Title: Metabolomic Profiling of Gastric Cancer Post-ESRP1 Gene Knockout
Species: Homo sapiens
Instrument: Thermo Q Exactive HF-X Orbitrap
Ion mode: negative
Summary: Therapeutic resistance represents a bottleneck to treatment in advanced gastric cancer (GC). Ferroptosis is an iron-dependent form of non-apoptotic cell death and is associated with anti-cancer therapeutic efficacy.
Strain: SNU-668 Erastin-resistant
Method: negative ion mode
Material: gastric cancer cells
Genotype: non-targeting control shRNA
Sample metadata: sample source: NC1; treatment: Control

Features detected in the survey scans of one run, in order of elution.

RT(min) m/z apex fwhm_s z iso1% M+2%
7.59 300.905 2.9e5 6 - - -
7.60 176.836 1.3e6 13 - - -
7.60 199.754 6.2e5 18 - - -
7.60 180.880 3.3e5 4 - - -
7.61 116.927 3.3e6 8 - - -
7.61 175.839 6.4e5 8 - - -
7.62 162.801 5.5e5 8 - - -
7.62 173.885 3.0e5 13 - - -
7.62 465.799 2.9e5 4 - - -
7.63 199.856 5.0e5 19 - - -
7.63 170.846 5.2e5 15 - - -
7.63 210.851 4.9e5 11 - - -
7.63 135.920 3.5e5 17 - - -
7.64 169.833 9.2e5 16 - - -
7.64 173.842 6.4e5 9 - - -
7.64 197.818 6.3e5 7 - - -
7.64 100.933 4.3e5 21 - - -
7.64 246.806 3.2e5 16 - - -
7.64 186.931 2.8e5 6 - - -
7.65 197.755 1.1e6 13 - - -
7.65 395.897 5.5e5 13 - - -
7.66 403.929 5.5e5 8 - - -
7.66 171.831 4.8e5 12 - - -
7.66 394.901 4.3e5 13 - - -
7.66 480.861 3.7e5 4 - - -
7.66 483.859 2.8e5 8 - - -
7.67 167.836 9.1e5 12 - - -
7.67 197.796 5.6e5 4 - - -
7.67 195.860 9.3e5 15 - - -
7.67 492.888 3.6e5 5 - - -
7.67 219.845 3.1e5 16 - - -
7.68 163.896 1.4e6 17 - - -
7.68 291.946 7.7e5 14 - - -
7.68 168.849 5.0e5 12 - - -
7.68 380.905 3.4e5 7 - - -
7.69 386.939 9.0e5 10 - - -
7.69 199.750 4.5e5 15 - - -
7.69 132.922 3.8e5 12 - - -
7.69 219.891 3.2e5 7 - - -
7.69 454.864 3.1e5 7 - - -
7.69 209.954 2.8e5 6 - - -
7.70 379.908 4.0e5 13 - - -
7.70 150.953 3.7e5 6 - - -
7.71 144.922 4.4e5 12 - - -
7.71 388.937 3.2e5 8 - - -
7.71 99.925 4.5e5 8 - - -
7.72 104.953 9.0e5 24 - - -
7.72 195.759 8.8e5 14 - - -
7.72 90.986 7.2e5 21 - - -
7.72 195.800 5.1e5 4 - - -
7.72 90.999 3.4e5 5 - - -
7.73 197.797 6.8e5 11 - - -
7.74 195.800 5.0e5 8 - - -
7.74 320.888 2.9e5 10 - - -
7.75 94.924 3.4e6 3 - - -
7.75 165.894 5.2e5 15 - - -
7.76 126.880 3.5e5 9 - - -
7.77 90.999 3.7e5 8 - - -
7.78 119.946 1.2e6 17 - - -
7.78 150.953 3.2e5 3 - - -
7.81 96.959 3.2e6 9 - - -
7.82 195.821 3.8e5 13 - - -
7.85 111.019 1.4e6 2 - - -
7.86 96.959 3.7e6 4 - - -
7.86 91.007 3.3e5 6 - - -
7.87 195.821 3.5e5 4 - - -
7.89 90.999 3.5e5 5 - - -
7.90 226.966 7.5e5 12 - - -
7.91 131.889 1.2e6 2 - - -
7.93 94.924 3.1e6 3 - - -
7.95 197.797 5.1e5 1 - - -
7.96 94.924 3.4e6 2 - - -
7.96 82.971 2.1e6 7 - - -
7.98 131.889 1.6e6 5 - - -
